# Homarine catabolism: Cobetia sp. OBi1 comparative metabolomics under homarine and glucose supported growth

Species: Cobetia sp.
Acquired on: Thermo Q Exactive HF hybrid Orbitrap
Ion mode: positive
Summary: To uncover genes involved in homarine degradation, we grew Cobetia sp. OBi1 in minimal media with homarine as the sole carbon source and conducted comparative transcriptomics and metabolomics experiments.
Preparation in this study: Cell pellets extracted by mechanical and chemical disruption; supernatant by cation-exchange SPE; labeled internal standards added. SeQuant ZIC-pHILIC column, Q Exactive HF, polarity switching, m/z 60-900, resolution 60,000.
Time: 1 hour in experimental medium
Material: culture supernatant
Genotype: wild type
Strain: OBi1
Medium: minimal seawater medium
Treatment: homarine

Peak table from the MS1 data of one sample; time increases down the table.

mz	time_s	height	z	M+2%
151.097	607	2.0e4	-	-
87.064	607	1.9e4	-	-
84.058	608	2.7e4	-	-
209.013	609	1.3e5	-	-
129.103	609	3.0e4	-	-
188.948	609	2.7e4	-	-
222.951	609	2.4e4	-	-
147.077	609	1.9e4	-	-
213.094	609	1.9e4	-	-
200.969	610	5.5e4	-	-
140.986	610	3.4e4	-	-
398.041	610	3.0e4	-	-
135.077	610	2.0e4	-	-
139.988	611	1.8e5	-	-
134.082	611	1.8e5	-	-
148.097	611	2.6e4	-	-
115.095	611	2.2e4	-	-
194.998	612	1.1e5	-	-
93.058	612	2.1e4	-	-
285.168	612	2.0e4	-	-
230.917	612	1.9e4	-	-
214.984	613	8.2e4	-	-
221.017	613	2.2e4	-	-
270.989	613	2.0e4	-	-
194.006	613	2.0e4	-	-
167.107	613	2.0e4	-	-
128.071	614	3.5e4	-	-
227.374	614	2.1e4	-	-
178.987	615	1.7e5	-	-
196.013	615	2.4e4	-	-
146.093	615	2.2e4	-	-
146.081	616	1.2e5	-	-
202.964	616	2.3e4	-	-
244.264	616	2.0e4	-	-
352.909	616	1.9e4	-	-
164.971	617	6.2e4	-	-
158.986	617	4.4e4	-	-
314.147	617	2.4e4	-	-
400.888	617	2.1e4	-	-
187.087	617	1.9e4	-	-
